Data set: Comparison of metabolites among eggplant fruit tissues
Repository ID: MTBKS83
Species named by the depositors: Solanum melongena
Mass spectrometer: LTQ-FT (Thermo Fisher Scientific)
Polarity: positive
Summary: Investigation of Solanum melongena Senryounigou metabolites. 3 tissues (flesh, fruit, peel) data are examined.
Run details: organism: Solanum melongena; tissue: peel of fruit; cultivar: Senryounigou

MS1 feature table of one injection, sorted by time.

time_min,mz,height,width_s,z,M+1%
41.77,235.180,1.6e4,96,-,-
41.86,583.415,6.3e3,16,-,-
41.86,584.418,4.6e3,16,-,-
41.91,540.612,5.1e3,50,-,-
42.08,433.235,5.3e3,17,-,-
42.16,380.032,8.6e3,181,-,-
42.24,520.350,1.6e4,28,1,55
42.24,260.166,6.1e3,16,2,44
42.24,520.368,4.6e3,23,1,51
42.27,520.340,1.5e5,23,1,34
42.27,520.322,2.0e4,23,1,24
42.27,1039.671,5.0e3,18,1,73
42.35,260.168,5.0e3,20,2,18
42.50,235.181,1.4e4,10,-,-
43.08,235.180,1.6e4,57,-,-
43.30,555.293,1.0e4,30,1,33
43.34,954.615,1.7e4,67,-,-
43.34,573.303,1.2e4,27,1,33
43.38,1119.726,1.5e4,192,-,-
43.42,1101.698,1.3e4,1526,-,-
43.42,776.539,1.2e4,65,1,26
43.42,338.342,5.3e3,20,-,-
43.46,1118.691,5.1e3,104,-,-
43.50,1132.741,9.7e3,581,-,-
43.50,938.592,5.8e3,62,-,-
43.50,736.492,4.4e3,113,1,39
43.54,613.483,5.5e4,62,1,38
43.54,955.619,9.0e3,67,-,-
43.59,380.032,9.9e3,75,-,-
43.59,613.458,5.7e3,65,1,46
43.63,775.536,2.1e4,65,-,-
43.63,937.589,1.0e4,59,-,-
43.63,613.496,6.4e3,59,-,-
43.67,1102.701,8.9e3,1783,-,-
43.67,613.508,4.5e3,59,1,38
44.29,235.181,1.3e4,11,-,-
44.38,378.035,1.5e4,223,-,-
44.42,338.342,1.9e4,75,-,-
44.42,235.180,1.6e4,46,-,-
44.47,378.036,1.1e4,8,-,-
